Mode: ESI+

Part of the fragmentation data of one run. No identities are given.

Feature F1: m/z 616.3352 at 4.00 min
M/Z  relative abundance
616.336  100
539.998  20
267.939  19
269.939  19
393.968  17
613.333  15
558.013  15
245.937  15
613.839  14
475.999  14
455.986  12
227.926  11
215.128  11
331.954  11
614.357  11
351.960  10
163.119  9
287.944  9
477.989  8
247.932  8
415.973  8
309.937  7
614.818  7
244.924  7
267.157  7
307.951  7
311.169  7
336.946  7
495.996  7
614.288  7
413.984  6
427.986  6
228.917  6
290.928  6
246.919  6
255.031  6

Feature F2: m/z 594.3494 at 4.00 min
M/Z  relative abundance
215.128  100
591.317  90
592.312  81
353.195  29
585.355  24
369.195  24
451.209  23
437.248  22
297.109  21
351.932  21
574.374  21
479.238  20
133.083  20
153.051  19
177.116  19
410.217  19
83.012  17
213.137  17
279.125  17
535.780  17
257.082  16
495.273  16
167.111  15
199.134  15
340.211  15
362.199  15
535.288  15
161.059  15
165.020  15
339.181  15
401.219  15
426.190  15
436.246  15
464.267  15
509.161  15
516.122  15

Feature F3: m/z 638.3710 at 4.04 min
M/Z  relative abundance
635.365  100
635.337  80
636.373  59
251.119  35
635.858  24
635.748  24
145.083  21
215.126  21
387.207  21
177.113  19
619.378  19
187.159  19
147.079  18
365.150  17
377.233  16
415.250  16
329.113  16
352.122  16
415.211  16
563.331  16
458.245  15
515.075  15
151.122  15
187.115  15
258.180  15
153.056  14
223.160  14
259.152  14
166.098  14
253.103  14
347.195  14
121.075  14
203.021  14
213.118  14
618.342  14
135.121  13

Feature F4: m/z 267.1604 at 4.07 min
M/Z  relative abundance
267.160  100
231.145  16
219.097  10
244.084  10
161.048  9
245.101  9
93.066  9
260.135  9
162.039  9
191.144  8
247.127  8
142.967  8
251.157  8
252.112  8
151.071  8
211.033  8
251.058  8
207.056  7
249.148  7
113.092  7
135.110  7
231.102  7
193.088  6
236.075  6
251.187  6
117.090  6
240.069  6
107.050  5
209.118  5
165.002  5
121.064  5
179.041  5
143.105  5
225.187  5
233.067  5
249.113  5

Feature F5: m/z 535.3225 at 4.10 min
M/Z  relative abundance
535.322  100
533.303  42
533.278  40
532.274  14
477.287  14
125.093  12
518.271  11
284.097  10
419.225  10
208.052  9
293.175  9
403.207  9
515.299  9
335.171  9
361.165  9
209.082  9
222.118  8
383.208  8
143.085  8
221.041  8
279.197  8
327.685  8
247.132  8
420.243  8
104.062  8
368.141  8
403.032  8
168.144  7
457.247  7
269.145  7
293.136  7
351.210  7
343.095  7
349.125  7
379.211  7
402.180  7

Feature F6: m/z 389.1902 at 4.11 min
M/Z  relative abundance
389.194  100
231.130  12
201.030  12
157.075  11
193.086  10
189.088  10
95.048  9
157.126  9
167.030  9
198.094  9
345.078  9
109.062  8
169.129  8
229.082  8
133.102  8
280.127  8
299.100  8
235.137  7
332.127  7
99.044  7
233.903  7
387.251  7
123.039  7
185.119  7
293.120  7
321.167  7
82.076  6
93.028  6
207.031  6
249.090  6
288.104  6
295.159  6
339.083  6
127.077  6
171.043  6
190.094  6

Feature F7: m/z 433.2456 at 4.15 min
M/Z  relative abundance
245.139  100
227.130  63
415.231  32
397.222  31
125.097  26
189.115  20
171.102  20
97.100  13
431.239  12
246.147  11
228.135  10
416.239  8
262.196  6
431.203  6
372.390  5
414.098  5
245.094  5
272.116  4
143.104  4
249.181  4
418.243  4
93.070  4
159.080  4
213.127  4
246.115  4
353.789  4
147.116  4
321.131  4
332.130  4
400.801  4
109.063  3
270.121  3
328.198  3
83.086  3
137.073  3
185.095  3

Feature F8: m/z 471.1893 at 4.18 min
M/Z  relative abundance
471.190  100
245.068  20
469.248  11
319.108  10
263.082  9
468.265  8
301.093  8
259.089  8
455.228  6
469.290  6
89.069  5
321.106  5
227.056  5
245.138  5
451.307  5
289.147  4
225.093  4
310.098  4
468.710  4
213.113  4
83.048  4
225.046  4
247.073  4
256.132  4
267.061  4
325.163  4
442.187  4
307.194  4
175.080  4
319.142  4
397.736  4
453.307  4
262.077  3
121.106  3
159.071  3
339.673  3

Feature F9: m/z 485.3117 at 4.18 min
M/Z  relative abundance
485.309  100
483.250  27
261.056  12
272.319  11
439.231  10
128.066  9
482.261  9
185.044  9
197.134  9
483.298  9
425.230  9
100.046  8
170.066  8
199.110  8
251.088  8
451.274  8
244.036  8
335.152  8
433.307  8
233.036  8
430.138  8
471.188  8
93.069  7
224.069  7
287.116  7
423.233  7
123.076  7
215.095  7
327.274  7
137.069  7
189.126  7
263.126  7
263.164  7
367.050  7
443.245  7
83.046  6

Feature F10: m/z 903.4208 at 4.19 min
M/Z  relative abundance
471.190  100
472.202  19
263.080  17
903.431  17
301.095  14
245.069  13
473.198  12
227.051  10
463.237  8
319.102  7
193.080  6
455.230  6
477.211  6
899.317  6
435.282  5
349.183  5
504.615  5
548.312  5
901.448  5
429.168  5
627.694  5
185.075  5
285.121  5
288.235  5
337.163  5
437.171  5
439.234  5
509.127  5
689.254  4
189.043  4
491.199  4
646.164  4
167.072  4
189.111  4
682.228  4
289.109  4

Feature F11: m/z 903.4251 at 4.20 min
M/Z  relative abundance
471.193  100
472.197  26
319.105  17
245.067  14
301.094  13
903.433  13
455.216  11
283.088  11
467.259  7
263.080  7
335.123  7
416.109  6
464.077  6
136.927  5
179.108  5
660.119  5
227.069  5
227.113  5
361.218  5
577.335  5
404.177  5
470.238  5
320.101  4
325.183  4
288.150  4
313.157  4
508.132  4
638.097  4
264.220  4
473.201  4
636.931  4
340.207  4
388.167  4
459.257  4
477.210  4
491.398  4

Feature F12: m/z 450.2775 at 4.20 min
M/Z  relative abundance
227.130  100
415.234  95
245.139  79
448.241  50
193.120  41
217.105  37
136.085  33
289.164  33
250.144  31
249.148  30
302.102  30
183.103  29
245.071  29
447.257  29
417.247  28
246.144  27
279.193  27
448.276  27
431.245  26
259.119  24
205.135  23
143.094  22
307.147  22
97.099  21
159.117  21
206.081  21
293.105  21
149.059  21
189.112  21
223.075  21
356.144  21
319.078  20
419.237  20
246.012  19
263.070  19
267.163  19

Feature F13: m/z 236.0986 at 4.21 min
M/Z  relative abundance
236.098  100
227.062  10
153.097  10
125.096  9
223.104  9
204.117  8
117.997  6
207.060  6
213.097  6
160.050  6
183.039  6
201.041  6
130.078  5
181.053  5
195.105  5
83.087  5
133.059  5
191.056  5
227.129  5
189.108  4
217.057  4
227.023  4
107.084  4
182.045  4
208.177  4
217.075  4
220.070  4
189.044  4

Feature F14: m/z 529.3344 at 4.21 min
M/Z  relative abundance
529.336  100
166.099  13
471.186  10
527.312  9
183.101  8
137.058  7
509.275  7
177.118  7
288.173  7
495.330  7
209.078  6
325.090  6
453.225  6
272.040  6
422.206  6
514.294  5
263.091  5
292.127  5
319.169  5
171.100  5
169.089  5
217.168  5
356.156  5
407.035  5
81.070  5
169.052  5
320.089  5
431.274  5
110.060  4
241.099  4
526.308  4
175.109  4
224.001  4
315.063  4
495.026  4
193.115  4

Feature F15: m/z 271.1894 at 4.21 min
M/Z  relative abundance
271.188  100
109.104  20
242.103  10
172.079  10
219.174  9
209.153  8
201.952  8
205.050  8
209.050  8
97.064  7
113.064  7
235.204  7
256.143  7
267.079  6
181.010  5
123.107  5
244.138  5
246.069  5

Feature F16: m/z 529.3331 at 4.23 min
M/Z  relative abundance
529.337  100
471.195  15
239.129  10
203.064  8
125.096  7
521.789  7
371.207  7
168.109  6
191.771  6
409.176  6
475.256  6
236.108  6
265.144  6
291.136  6
379.176  6
218.124  6
82.075  5
281.192  5
526.269  5
121.084  5
127.074  5
165.090  5
103.039  5
190.095  5
369.066  5
437.346  5
390.160  5
527.301  5
284.051  5
332.203  5
401.326  5
411.259  5
431.140  5
443.051  5
509.326  5
155.114  4

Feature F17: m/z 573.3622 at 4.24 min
M/Z  relative abundance
573.364  100
571.330  20
571.272  13
369.197  11
426.195  10
391.212  9
143.102  9
312.131  9
135.076  8
448.050  8
435.195  8
205.085  8
518.948  8
401.136  8
204.051  7
332.154  7
97.065  7
168.045  7
184.110  7
259.088  7
318.125  7
165.128  7
277.099  7
141.115  6
151.040  6
257.105  6
500.235  6
157.084  6
229.151  6
246.121  6
253.143  6
287.153  6
317.170  6
391.120  6
485.240  6
495.202  6

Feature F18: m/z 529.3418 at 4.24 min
M/Z  relative abundance
529.337  100
501.279  14
527.214  11
227.063  11
402.181  9
526.239  9
267.094  9
155.100  9
355.152  9
527.262  9
192.110  8
409.202  8
247.088  8
371.239  8
429.291  8
89.061  8
305.192  8
107.091  7
235.177  7
303.188  7
217.038  7
526.190  7
294.081  7
217.162  6
315.162  6
497.077  6
513.041  6
517.784  6
521.723  6
161.131  6
165.022  6
335.183  6
345.019  6
147.114  6
371.155  6
510.219  6

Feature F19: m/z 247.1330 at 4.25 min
M/Z  relative abundance
247.130  100
224.118  13
121.063  12
215.086  12
224.080  12
196.114  10
240.117  10
213.114  10
238.110  10
165.076  9
181.090  9
207.082  9
193.100  9
206.157  8
241.129  8
116.985  8
176.887  8
115.991  7
123.082  7
125.018  7
182.101  7
189.093  7
126.094  6
203.059  6
221.072  6
223.090  6

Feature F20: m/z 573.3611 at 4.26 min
M/Z  relative abundance
573.363  100
109.064  12
571.311  10
153.090  10
283.053  9
143.109  8
516.294  8
570.809  8
209.157  8
309.110  7
356.175  7
215.135  7
249.045  7
139.082  6
207.098  6
220.102  6
245.150  6
507.254  6
321.154  6
150.058  6
226.103  6
313.157  6
557.813  6
147.120  6
183.097  6
221.069  6
311.040  6
84.961  5
180.099  5
214.050  5
306.143  5
344.154  5
361.213  5
145.100  5
224.140  5
469.176  5

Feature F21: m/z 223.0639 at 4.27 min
M/Z  relative abundance
223.065  100
210.101  50
208.035  47
172.073  41
190.058  39
196.132  38
211.111  38
137.065  37
202.100  33
187.029  32
207.012  32
202.083  30
165.088  29
181.048  27
180.102  26
208.009  26
175.032  25
97.103  24
177.126  23
180.977  23
193.097  23
204.029  23
109.101  20
163.036  20
190.999  20

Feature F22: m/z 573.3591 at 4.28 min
M/Z  relative abundance
573.357  100
125.096  21
571.285  19
155.104  19
149.098  15
403.214  14
571.815  14
522.729  12
349.176  12
333.150  11
388.089  11
552.313  11
486.316  11
89.062  10
161.109  10
267.156  10
390.193  10
127.077  10
255.113  10
351.216  10
406.128  10
143.104  10
79.054  9
390.113  9
396.110  9
410.244  9
187.145  9
290.123  9
350.163  9
439.145  9
494.221  9
539.245  8
293.172  8
321.125  8
502.301  8
250.141  8

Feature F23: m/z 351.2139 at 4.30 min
M/Z  relative abundance
351.216  100
349.170  22
349.196  22
157.105  9
166.124  8
165.106  7
335.180  7
157.128  6
177.069  6
301.153  6
185.008  6
275.197  6
305.113  6
161.109  5
306.245  5
135.075  5
273.118  5
349.243  5
167.020  5
315.216  5
321.254  5
342.156  5
247.085  5
311.040  5
173.010  4
206.130  4
315.189  4
318.111  4
267.094  4
329.003  4
252.090  4
301.216  4
107.081  4
306.166  4
307.012  4
203.075  3

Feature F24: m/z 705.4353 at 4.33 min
M/Z  relative abundance
705.434  100
396.223  16
703.364  16
409.252  13
422.202  13
161.101  12
366.182  12
389.220  12
337.183  11
475.230  11
541.300  11
628.329  11
351.178  11
275.079  11
334.214  10
361.180  10
388.050  10
157.120  9
202.156  9
231.065  9
278.102  9
377.192  9
424.290  9
191.144  9
203.142  9
251.162  9
262.182  9
327.113  9
397.176  9
462.279  9
479.279  9
217.083  8
265.123  8
289.176  8
461.236  8
639.272  8

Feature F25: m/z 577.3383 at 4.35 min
M/Z  relative abundance
577.332  100
575.316  47
267.161  15
139.078  14
575.371  12
207.140  10
227.131  10
574.334  10
251.094  9
486.308  9
372.215  8
377.237  8
445.223  8
317.175  8
161.126  7
379.141  7
561.324  7
211.062  7
464.281  7
237.113  7
521.305  7
252.170  7
319.103  7
337.195  7
388.222  7
215.060  6
363.170  6
463.264  6
519.269  6
536.228  6
559.268  6
158.094  6
334.664  6
399.172  6
443.111  6
455.769  6

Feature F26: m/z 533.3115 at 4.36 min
M/Z  relative abundance
533.305  100
531.296  21
530.302  19
531.254  17
335.183  12
497.288  11
279.139  11
517.301  11
280.124  11
531.175  11
247.141  10
426.250  10
395.676  10
119.084  9
277.092  9
181.082  9
377.182  9
368.157  9
386.153  9
354.966  8
441.278  8
168.110  8
189.114  8
352.179  8
361.199  8
417.228  8
492.285  8
422.212  8
513.323  8
210.087  7
329.199  7
449.142  7
482.263  7
205.038  7
331.132  7
483.308  7

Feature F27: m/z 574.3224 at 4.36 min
M/Z  relative abundance
574.317  100
189.122  67
209.118  66
389.215  63
536.288  61
546.214  57
553.324  54
571.337  53
567.136  51
197.062  49
267.153  49
229.054  46
289.141  46
349.247  46
506.261  46
571.305  45
537.040  43
89.059  41
425.657  41
128.030  39
159.115  38
284.137  38
333.122  38
447.191  38
245.150  37
385.242  37
517.305  37
169.084  36
207.065  36
461.242  36
537.342  36
117.090  34
203.139  34
239.079  34
247.098  34
307.195  34

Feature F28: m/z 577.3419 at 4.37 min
M/Z  relative abundance
577.336  100
575.315  57
575.276  25
574.330  15
369.188  11
401.213  11
574.270  11
299.119  11
574.822  10
503.178  10
363.206  10
223.174  9
319.168  9
365.187  9
518.194  9
207.060  9
295.188  9
393.231  9
519.296  9
535.253  9
268.971  8
368.199  8
403.168  8
193.121  8
269.139  8
327.217  8
377.153  8
181.065  8
209.113  8
221.131  8
257.119  8
266.111  8
360.172  8
461.241  8
575.820  8
443.292  8

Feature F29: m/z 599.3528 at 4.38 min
M/Z  relative abundance
599.351  100
597.309  31
596.347  22
133.089  19
596.898  17
105.065  16
327.202  16
275.209  15
286.137  15
490.694  14
167.108  13
596.835  13
307.185  13
475.294  13
291.168  13
272.147  12
331.196  11
190.113  11
331.137  11
501.208  11
597.401  11
83.053  11
93.067  11
180.068  11
224.243  11
177.113  10
209.081  10
362.164  10
554.807  10
597.239  10
138.025  10
147.113  10
293.153  10
480.136  10
523.792  10
580.280  10

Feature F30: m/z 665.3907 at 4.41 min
M/Z  relative abundance
665.382  100
662.399  28
663.380  25
333.205  20
209.157  18
365.234  17
663.325  17
177.089  15
123.042  14
373.771  13
163.077  12
584.491  12
160.987  11
423.184  11
155.112  11
121.099  10
158.111  10
167.065  10
662.301  10
151.038  10
218.093  10
384.235  10
454.251  9
534.657  9
113.057  9
295.002  9
409.219  9
537.282  9
663.886  9
107.084  9
251.149  9
291.100  9
522.630  9
565.224  9
620.339  9
662.797  9

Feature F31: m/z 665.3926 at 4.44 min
M/Z  relative abundance
665.389  100
663.372  38
662.362  18
662.398  17
339.254  17
663.457  15
372.174  14
391.226  14
663.299  14
253.133  13
143.103  13
349.198  13
363.180  13
151.077  12
517.324  12
648.934  12
348.971  11
245.110  11
309.171  11
165.093  11
662.866  11
215.057  10
420.709  10
379.219  10
597.118  9
546.112  9
261.067  9
286.116  9
296.126  9
313.103  9
416.212  9
590.347  9
622.520  9
194.088  8
335.174  8
147.119  8

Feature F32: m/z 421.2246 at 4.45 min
M/Z  relative abundance
419.237  100
419.277  57
233.116  31
363.211  19
403.277  13
284.139  11
303.172  11
381.138  11
179.092  10
185.097  10
208.082  10
245.070  10
383.122  10
404.092  10
360.214  9
201.109  9
203.056  9
273.083  9
361.662  9
403.212  9
403.252  9
183.090  8
325.164  8
376.169  8
135.077  8
143.108  8
334.694  8
413.217  8
181.049  8
288.153  8
290.138  8
309.161  8
317.042  8
379.081  8
391.688  8
405.169  8

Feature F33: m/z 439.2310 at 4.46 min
M/Z  relative abundance
439.230  100
437.256  19
119.086  16
437.290  15
436.274  15
167.079  14
219.144  13
324.132  13
304.179  12
205.040  11
258.905  11
207.101  11
305.125  11
107.053  10
290.099  10
99.045  10
127.073  10
155.071  10
301.214  10
395.174  10
307.154  9
369.120  9
81.073  9
130.076  8
423.234  8
437.206  8
83.047  8
211.098  8
213.040  8
294.114  8
383.237  8
400.148  8
139.111  8
195.014  8
217.161  8
232.121  8

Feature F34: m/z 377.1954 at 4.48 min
M/Z  relative abundance
377.193  100
375.178  39
375.214  23
179.146  12
166.059  11
375.256  11
286.012  11
336.215  10
93.067  10
133.085  10
219.097  9
247.095  9
254.026  9
183.099  9
119.088  9
207.159  8
221.155  8
375.113  8
99.044  8
175.025  8
239.135  8
281.186  8
321.240  8
81.069  7
165.089  7
189.010  7
211.058  7
212.107  7
325.219  7
171.105  7
207.100  7
319.137  7
339.141  7
141.084  7
192.080  7
211.095  7

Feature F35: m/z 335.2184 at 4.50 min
M/Z  relative abundance
335.215  100
333.203  31
333.161  19
324.151  16
269.123  14
321.335  11
109.056  11
219.031  11
237.133  11
95.051  11
163.073  11
163.104  11
189.079  10
185.060  10
319.218  10
224.092  9
211.147  9
290.128  9
329.116  9
155.106  8
163.008  8
292.146  8
247.084  8
306.196  8
237.078  7
306.169  7
99.080  7
231.113  7
183.066  6
285.099  6
98.974  6
107.077  6
116.053  6
162.090  6
211.060  6
247.136  6

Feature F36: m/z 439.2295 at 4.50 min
M/Z  relative abundance
439.233  100
437.251  35
436.276  32
437.284  23
371.237  16
169.119  13
111.076  13
245.061  13
295.155  11
410.080  11
119.086  11
123.052  11
385.211  11
199.092  10
229.155  10
133.084  9
181.041  9
183.003  9
263.096  9
269.110  9
291.091  9
309.114  9
365.176  9
379.141  9
403.260  9
187.110  9
227.063  9
235.132  9
236.165  9
248.100  9
299.164  9
361.199  9
151.116  8
249.139  8
253.179  8
225.106  8

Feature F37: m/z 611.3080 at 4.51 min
M/Z  relative abundance
611.306  100
609.318  53
295.189  28
608.320  23
609.366  16
194.127  15
215.135  14
291.165  14
265.095  13
422.993  13
276.155  12
539.252  12
189.040  12
233.121  12
308.190  12
355.281  12
469.798  12
577.326  12
223.092  11
245.128  11
575.857  11
353.193  11
608.797  11
305.035  11
209.003  10
209.122  10
259.143  10
264.099  10
126.095  10
172.009  10
191.046  10
301.097  10
207.120  10
250.225  10
261.120  10
288.133  10

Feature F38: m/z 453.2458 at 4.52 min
M/Z  relative abundance
453.243  100
451.261  35
451.706  11
263.124  10
151.117  9
433.262  9
267.156  7
179.108  7
199.132  7
441.789  7
343.069  7
218.085  6
254.150  6
149.040  6
189.033  6
109.100  6
121.104  6
133.103  6
227.135  6
257.069  6
125.094  6
251.125  6
351.205  6
419.232  6
450.257  6
189.116  5
435.281  5
237.096  5
293.176  5
123.082  5
143.107  5
203.083  5
213.072  5
266.145  5
79.053  5
223.116  5

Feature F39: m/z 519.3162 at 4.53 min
M/Z  relative abundance
517.277  100
517.312  83
517.236  61
245.139  48
287.210  38
370.116  38
388.118  38
366.962  37
261.110  35
483.297  35
299.157  34
213.116  33
349.209  32
482.248  32
485.345  32
173.116  31
197.095  31
461.291  31
176.076  30
244.122  30
193.120  29
516.302  29
133.080  28
165.084  28
251.126  28
335.180  28
365.051  28
516.264  28
155.107  27
207.105  27
216.136  27
261.148  27
294.214  27
321.162  27
508.286  27
463.273  25

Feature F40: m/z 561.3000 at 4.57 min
M/Z  relative abundance
559.325  100
347.182  29
293.187  27
213.106  26
151.112  26
228.135  26
273.135  23
497.947  22
251.163  20
277.184  20
448.286  20
157.084  19
185.081  19
461.331  19
416.211  19
471.162  19
506.189  19
508.796  19
280.041  18
429.791  18
219.057  17
525.260  17
278.220  17
550.813  17
333.170  16
357.221  16
463.265  16
507.347  16
525.141  16
375.221  16
409.260  16
475.131  16
526.368  16
135.080  15
335.221  15
489.074  15
